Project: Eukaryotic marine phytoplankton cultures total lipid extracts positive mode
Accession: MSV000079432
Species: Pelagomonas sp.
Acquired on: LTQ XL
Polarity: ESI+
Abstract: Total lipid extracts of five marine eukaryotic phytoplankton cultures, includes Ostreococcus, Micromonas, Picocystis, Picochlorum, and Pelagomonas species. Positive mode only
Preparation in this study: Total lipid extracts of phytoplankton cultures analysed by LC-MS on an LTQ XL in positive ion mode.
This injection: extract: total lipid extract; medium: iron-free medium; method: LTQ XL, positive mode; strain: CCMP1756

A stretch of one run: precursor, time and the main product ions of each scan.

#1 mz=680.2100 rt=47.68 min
Peak m/z   int
663.508    100
662.900    19
542.748    11
610.723    11
544.780    10
661.261    10
623.029    9
612.762    8
611.900    6
562.804    6
560.645    6
552.718    5
564.702    4

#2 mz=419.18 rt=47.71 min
Peak m/z   int
274.925    100
148.958    93
293.091    52
282.904    44
126.995    39
350.842    33
274.252    21
301.022    17
351.901    14
358.881    14
360.930    13
281.797    12
291.870    9
224.820    9
401.131    9
400.260    8
332.921    8
290.945    8
349.901    8
167.069    7
372.991    6
293.978    6
227.001    6
302.901    5
357.892    5
334.931    5

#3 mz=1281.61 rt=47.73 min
Peak m/z   int
1257.470   100
1176.261   93
1263.869   33
1247.262   33
1146.175   31
1248.959   31
1259.800   30
1212.168   27
1237.415   26
1222.339   25
1143.549   22
1213.141   20
1197.684   17
1262.677   16
1025.437   15
1144.464   15
1186.580   15
1253.056   14
1234.815   14
1188.525   12
1199.935   12
1246.351   12
1052.605   12
605.336    11
983.301    11
1265.405   11
1151.367   11
1227.363   10

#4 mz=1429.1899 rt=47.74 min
Peak m/z   int
1405.114   100
1385.538   87
1394.265   19
1392.871   19
1375.675   18
1331.198   15
1370.316   14
854.531    12
1406.779   11
1126.205   11
1359.390   11
1383.333   11
1320.307   11
1221.799   11
1254.436   11
1396.136   10
1381.899   10
581.177    10
1224.473   9
1404.412   9
1388.950   9
1280.171   9
1069.459   8
1206.066   8
545.519    8
1301.698   7
673.102    7
1140.122   7

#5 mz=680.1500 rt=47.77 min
Peak m/z   int
663.410    100
610.710    15
542.726    13
612.752    10
661.291    9
544.810    8
562.620    6
622.984    6
543.872    5
620.710    4
611.844    4
564.739    4

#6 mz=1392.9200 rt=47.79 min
Peak m/z   int
1354.080   100
1369.674   62
1370.709   30
1360.313   18
1323.536   14
1349.876   13
1346.226   13
889.001    12
1299.493   11
1355.887   11
1356.706   10
1325.254   10
1242.182   9
1374.643   8
1062.193   8
1256.013   8
1375.265   8
641.432    8
1327.473   7
1012.261   7
890.170    7
1249.944   7
1017.115   7
1277.491   6
1057.101   6
632.263    6
1208.191   5
800.442    5

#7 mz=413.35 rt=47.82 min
Peak m/z   int
301.139    100
302.138    14
344.846    13
188.953    9
170.950    9

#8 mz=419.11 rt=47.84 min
Peak m/z   int
148.936    100
274.997    83
293.026    56
126.982    43
282.834    42
350.841    40
351.920    15
349.966    14
281.866    13
290.940    13
301.042    13
401.261    11
302.826    11
360.759    10
224.821    9
222.871    8
291.893    8
383.090    7
332.901    6
358.893    6
372.780    6
216.957    5
302.056    5
283.857    5
166.923    4

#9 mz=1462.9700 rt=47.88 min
Peak m/z   int
1418.509   100
1437.448   74
1431.187   57
1399.805   37
1409.611   23
1436.431   20
1434.939   19
1422.602   16
1255.515   8
1417.277   6
1356.861   5
1416.448   5
1394.169   5
1316.764   4
1366.620   4
568.533    4

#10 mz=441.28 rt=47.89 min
Peak m/z   int
315.131    100
372.841    28
384.203    21
382.911    17
423.153    14
258.724    12
316.213    11
381.052    10
322.900    9
304.947    7
324.865    7
422.227    6
256.824    6
405.033    6
394.881    6
206.941    6
326.926    6
424.283    5
170.891    5
385.083    4
354.907    4
396.140    4
380.068    4
371.902    4

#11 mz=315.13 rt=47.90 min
Peak m/z   int
170.905    100
247.041    65
189.127    33
228.833    22
171.983    20
164.963    11
167.067    10
247.848    9
198.825    9
121.024    7

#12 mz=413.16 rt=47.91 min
Peak m/z   int
301.134    100
302.220    16
344.724    15
188.923    9
170.909    8
216.958    5

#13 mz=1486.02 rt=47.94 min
Peak m/z   int
1452.809   100
1459.820   88
1458.015   55
1449.005   25
1445.976   12
1451.639   9
1405.398   8
1417.263   7
1271.318   6
1418.354   6
1296.367   6
728.569    6
899.515    6
1441.467   5
1400.835   5
1420.770   5
1306.838   4
1395.036   4

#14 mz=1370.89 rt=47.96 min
Peak m/z   int
1345.946   100
1341.996   36
1352.169   23
1335.688   13
1316.208   13
1235.442   13
1334.633   12
1209.105   12
1355.391   11
1290.672   11
1187.849   11
1255.088   11
1323.723   10
1000.286   9
1276.727   8
953.895    8
1228.810   8
1201.669   7
952.795    7
1352.987   6
1297.856   6
1253.678   6
1100.163   6
1116.913   6
1212.422   6
1043.177   5
1300.947   5
1211.002   5

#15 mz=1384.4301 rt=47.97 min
Peak m/z   int
1331.697   100
1359.573   56
1316.378   35
1347.462   29
1276.733   25
1281.119   24
1315.209   23
1365.378   23
1241.305   22
1336.475   18
1280.250   17
1314.168   16
1354.892   16
1364.351   14
1348.727   13
1244.433   13
904.828    12
1322.713   12
1318.375   12
1362.833   12
641.754    12
1355.836   11
1250.471   11
1302.480   11
1366.618   11
1282.211   10
682.071    10
1237.780   10

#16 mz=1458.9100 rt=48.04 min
Peak m/z   int
1429.839   100
1423.605   99
1418.348   90
1407.873   88
1387.934   77
1421.001   54
1433.560   52
1435.480   40
1320.286   29
1389.865   26
1349.155   23
1425.384   21
1445.340   17
1337.871   14
1388.778   13
1431.968   13
909.442    13
1397.154   12
866.997    12
1411.513   11
1441.422   11
863.463    10
427.493    9
1292.413   8
860.235    8
1346.308   8
1322.703   8
1252.196   8

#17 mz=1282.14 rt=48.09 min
Peak m/z   int
1253.643   100
1144.353   38
1264.657   33
1246.809   30
729.112    29
1179.658   25
1245.106   24
1217.460   21
1146.313   20
986.852    19
1151.631   19
1256.972   18
700.616    18
1255.973   17
1086.046   16
1180.496   16
440.144    15
1010.224   15
1119.801   15
686.819    14
1212.454   14
529.073    13
1233.227   13
1077.781   13
1271.156   13
1248.697   13
1236.172   12
809.362    12

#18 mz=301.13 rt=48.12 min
Peak m/z   int
189.056    100
170.950    90
171.989    11
189.981    5

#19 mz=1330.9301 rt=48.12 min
Peak m/z   int
1192.459   100
1311.851   87
1283.358   84
1144.703   68
1297.196   67
1121.152   62
1143.039   55
1236.904   48
1202.878   48
1256.045   47
567.551    44
1262.453   43
790.425    41
1171.869   41
1288.698   41
1227.543   40
1281.196   38
835.667    38
1269.469   37
843.871    36
1246.684   35
1079.396   33
1259.218   32
1042.679   31
1257.973   30
866.386    30
939.695    30
1263.499   29

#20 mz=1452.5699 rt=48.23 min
Peak m/z   int
1428.047   100
1411.089   86
1425.793   76
1412.927   41
1422.769   36
1355.300   26
1434.588   22
1419.450   18
1426.559   17
1300.933   17
1199.441   16
1388.713   16
1393.347   13
1433.411   13
1389.456   13
1285.482   12
1382.852   11
648.499    11
1317.464   11
1443.330   10
1437.516   10
1314.634   10
1387.416   9
1414.067   9
1340.825   9
1406.678   9
631.076    8
1218.146   8

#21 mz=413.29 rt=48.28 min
Peak m/z   int
301.175    100
302.217    17
344.749    13
188.925    9
170.919    8

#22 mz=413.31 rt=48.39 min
Peak m/z   int
301.094    100
344.729    14
302.216    14
188.949    11
170.895    7
352.886    5

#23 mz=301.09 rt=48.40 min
Peak m/z   int
188.949    100
170.990    83
190.009    17

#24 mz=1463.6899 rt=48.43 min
Peak m/z   int
1435.769   100
1419.047   95
1425.698   85
1393.179   57
1437.597   48
1409.282   36
919.310    19
1359.847   11
1444.562   10
859.515    9
826.195    9
801.585    9
1445.480   8
1417.120   8
1442.178   8
1439.264   7
1443.415   5
1268.332   5
566.644    5
729.278    5
704.479    4
1461.980   4

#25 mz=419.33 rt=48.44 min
Peak m/z   int
148.959    100
274.893    98
292.967    54
127.006    46
350.809    35
282.782    35
274.252    21
300.962    14
360.890    12
290.911    12
302.840    10
351.902    10
350.128    9
281.847    9
401.184    8
166.978    7
375.047    7
373.049    6
224.875    6
358.068    5
359.038    5
383.293    5
400.196    5
222.753    4
217.001    4
283.808    4

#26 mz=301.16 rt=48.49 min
Peak m/z   int
189.010    100
170.973    97
190.045    13
153.042    6

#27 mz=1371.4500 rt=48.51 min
Peak m/z   int
1345.290   100
1355.936   41
1337.225   37
1340.690   34
1252.578   31
1305.942   29
1353.642   23
1317.917   17
1233.580   17
1339.146   17
1115.699   16
1276.270   15
1325.365   15
1177.068   14
1335.546   14
1279.312   13
1352.803   12
1095.429   12
1282.690   11
1271.381   11
1338.173   10
1314.243   10
1342.884   10
1034.430   10
1334.600   10
1255.305   10
1005.446   10
1324.154   10

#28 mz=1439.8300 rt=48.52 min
Peak m/z   int
1411.558   100
1293.144   92
1407.806   47
1416.124   46
1278.068   44
1403.896   13
1405.136   13
1369.824   11
1414.722   9
1335.829   8
1406.983   7
1421.863   6
1385.234   6
1346.040   5
1373.982   5
1153.251   5
1365.828   5
1362.729   5
1420.525   5
1107.705   4

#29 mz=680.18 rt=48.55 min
Peak m/z   int
663.484    100
662.838    15
610.673    13
542.703    12
612.817    9
544.783    9
661.534    7
611.712    6
562.733    6
622.647    5
552.761    4

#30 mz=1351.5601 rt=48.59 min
Peak m/z   int
1311.128   100
1332.293   45
1247.849   23
685.469    23
1303.367   21
1289.511   21
1273.267   20
1290.426   20
1281.277   18
1287.496   18
1265.166   17
1238.237   16
1288.424   16
1274.925   15
1343.604   15
1318.170   14
1032.554   14
1334.813   13
1145.692   12
999.395    12
1286.100   12
1333.245   12
1282.735   11
1122.002   11
1314.601   10
1294.757   10
903.842    9
1254.736   9

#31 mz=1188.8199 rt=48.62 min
Peak m/z   int
1152.482   100
1165.859   58
1120.023   57
1154.467   56
1151.321   50
1141.624   37
961.173    37
1052.297   30
1087.709   29
1171.550   25
1139.323   25
1169.107   22
984.451    21
874.500    21
1121.084   20
1170.306   20
994.803    19
936.197    19
1143.256   18
953.304    18
1156.248   17
1075.095   17
1065.753   16
1110.875   16
687.276    15
937.962    14
1093.796   14
955.391    14

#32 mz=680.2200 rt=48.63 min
Peak m/z   int
663.420    100
662.691    13
610.769    12
542.717    10
612.705    8
544.822    5
552.728    4
562.753    4
661.567    4

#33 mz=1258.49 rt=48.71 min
Peak m/z   int
1233.691   100
1215.975   92
1239.668   79
1234.435   66
1188.953   58
1244.809   51
1224.938   42
1192.678   37
1189.812   36
1154.958   36
1246.975   35
1222.645   31
1053.625   31
1223.688   30
1245.984   30
1145.640   27
1240.582   26
1136.255   25
681.450    25
829.893    25
1160.571   24
1057.185   23
1095.548   23
1228.819   23
1167.766   22
1120.937   21
1122.575   21
1215.257   20

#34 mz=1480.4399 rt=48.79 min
Peak m/z   int
1420.087   100
1453.733   89
1433.809   46
1411.009   44
1443.040   44
1369.773   40
1466.017   36
1454.437   36
1159.866   35
1189.696   32
1300.350   31
1446.469   30
1417.996   27
1393.600   27
1444.583   24
807.293    23
1335.559   19
1451.970   19
1239.910   18
1297.710   18
1452.586   17
1455.614   16
1183.426   16
517.306    16
1385.521   15
544.329    14
881.681    13
809.697    13

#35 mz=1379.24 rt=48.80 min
Peak m/z   int
1353.080   100
1359.295   76
1314.956   66
1341.566   65
1353.826   53
1344.994   44
1360.834   38
1306.305   27
1259.687   21
1339.037   21
1220.729   17
1241.293   13
1331.467   13
1357.010   11
1243.555   11
1269.670   10
1292.249   9
1148.470   8
1262.825   8
889.706    7
1376.985   7
1317.810   7
1336.341   6
975.522    6
817.822    5
1299.204   5
1044.308   5
1276.494   5

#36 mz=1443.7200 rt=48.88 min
Peak m/z   int
1417.511   100
1416.453   66
1005.882   10
1333.706   10
1185.447   10
1398.835   9
1411.875   9
977.807    7
1425.129   7
1307.144   7
1340.703   7
1172.147   6
1148.253   6
1350.922   5
1277.803   5
957.227    5
1375.929   5
1141.926   5
1418.198   4
1326.650   4
1120.254   4

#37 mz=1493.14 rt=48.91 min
Peak m/z   int
1328.594   100
1443.812   94
1469.461   68
1435.728   24
1481.241   17
1439.858   15
1472.218   13
1385.747   11
1477.136   9
1465.527   9
1407.910   8
1430.631   8
1456.833   8
1455.249   6
1330.457   6
953.169    6
1400.684   6
827.787    6
940.659    6
1220.390   6
1460.644   5
794.550    5
1241.075   5
1261.850   5
858.863    5
1467.724   5
680.521    5
1297.399   5

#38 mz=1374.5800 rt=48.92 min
Peak m/z   int
1334.395   100
1344.135   52
1260.032   49
1350.922   25
1323.283   23
1302.309   19
1180.655   19
1314.812   18
1312.764   17
1338.456   16
1331.295   14
1307.289   14
915.216    14
1229.069   14
1351.698   13
1273.433   12
1337.096   12
1182.935   11
1341.504   11
1321.693   11
839.749    10
669.648    10
1279.163   9
759.444    9
1306.129   9
1239.479   9
1249.608   9
1358.252   8

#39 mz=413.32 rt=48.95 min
Peak m/z   int
301.120    100
344.822    16
302.197    13
188.905    9
170.973    8
352.815    5
217.007    4

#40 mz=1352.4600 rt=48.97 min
Peak m/z   int
1321.272   100
1332.811   49
1296.088   46
1303.573   37
1334.352   25
1336.330   25
1268.418   23
1330.322   21
1177.170   18
1158.177   17
1305.308   16
1259.056   15
1225.822   15
1265.804   15
822.858    14
1329.303   14
1267.171   13
1240.323   13
1249.077   13
1283.417   11
638.106    11
1010.050   11
976.776    10
1194.988   10
1178.751   10
1289.970   10
1300.226   9
1216.290   9

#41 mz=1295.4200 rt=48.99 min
Peak m/z   int
1271.502   100
1201.962   15
1276.157   13
1225.580   12
1255.745   12
1272.786   9
1234.996   8
1168.745   7
1194.241   7
1114.543   7
1208.724   6
1159.444   6
1233.255   5
416.962    5
1151.392   5
1241.133   5
919.394    5
1162.237   5
1124.496   5
1083.239   5
1183.444   5
1277.373   5
828.156    5
467.455    5
1259.624   4
781.180    4
1266.706   4

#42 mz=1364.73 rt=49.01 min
Peak m/z   int
1329.383   100
1341.378   83
1248.543   53
604.422    51
1306.422   50
1303.810   50
1318.319   49
1006.898   49
1317.073   46
1347.024   44
1295.996   36
1122.251   36
1277.233   32
1304.721   32
1258.703   29
1226.918   29
1264.073   27
1321.752   27
1195.826   27
1049.714   25
1328.161   24
1033.288   23
1279.459   23
806.377    21
1284.408   21
1362.681   20
1344.410   20
1129.590   20

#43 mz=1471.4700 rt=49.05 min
Peak m/z   int
1435.139   100
1354.702   71
1442.568   25
1432.671   15
1254.047   14
1392.162   12
1418.980   11
1346.313   11
1396.111   10
1266.995   10
1453.051   10
1415.325   9
1425.957   9
1367.797   9
1448.373   8
1401.547   8
1436.340   7
978.454    6
1026.530   6
1427.527   6
1201.871   5
1405.141   5
1215.826   5
1412.792   5
1242.507   5
1399.316   4
1450.311   4
773.696    4

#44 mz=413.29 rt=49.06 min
Peak m/z   int
301.195    100
302.141    18
344.786    14
189.006    11
170.892    9
216.889    5
218.870    5
354.880    4

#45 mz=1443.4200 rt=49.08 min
Peak m/z   int
1398.786   100
1418.560   71
1409.354   35
1411.414   30
1419.307   21
1384.662   15
1425.213   11
1331.292   10
1370.092   7
1395.469   7
1404.901   6
1257.811   6
1317.581   6
1372.662   6
1410.187   6
1346.473   5
1383.211   5
1407.688   5
959.441    4

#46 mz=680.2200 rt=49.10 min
Peak m/z   int
663.432    100
662.795    17
610.809    16
542.730    12
612.726    10
544.790    9
661.555    9
562.473    5
660.919    5
623.295    5
564.773    5
620.682    5

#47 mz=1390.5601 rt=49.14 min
Peak m/z   int
1362.961   100
1365.665   89
1354.415   81
1071.518   39
1306.537   39
1283.920   39
1344.210   30
1368.958   30
1270.772   30
1339.716   16
1322.322   15
1353.422   14
1203.763   13
1349.726   13
1078.731   12
1370.335   12
1271.832   11
1355.442   10
1274.186   9
1131.988   9
1321.445   8
1158.970   8
1374.003   8
1302.797   7
1342.541   7
1313.458   7
1356.914   6
528.714    6

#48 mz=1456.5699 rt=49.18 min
Peak m/z   int
1424.739   100
1417.315   74
1428.545   68
1431.244   47
1387.609   21
1421.126   11
1418.987   8
959.356    7
1191.458   7
1326.330   7
1375.702   6
1382.301   6
1299.537   6
1437.274   6
1039.501   5
1431.877   5
1438.036   5
1210.094   4

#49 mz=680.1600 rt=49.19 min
Peak m/z   int
663.378    100
610.735    22
662.752    18
542.788    17
612.842    16
544.792    12
661.567    11
622.812    7
552.748    7
611.827    7
632.612    6
564.710    6
562.852    6
620.676    6
560.659    5
633.711    5

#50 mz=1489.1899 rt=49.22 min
Peak m/z   int
1462.705   100
1452.859   72
1451.763   67
1459.143   61
1460.282   53
1471.664   14
1472.389   11
1419.375   8
1385.289   7
1351.552   7
1393.120   7
1396.488   7
1464.191   6
1454.737   5
583.849    5
1386.095   4
1068.110   4
1441.174   4

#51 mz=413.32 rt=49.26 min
Peak m/z   int
301.107    100
344.873    15
302.201    14
189.027    8
170.997    7
352.833    5
354.875    5
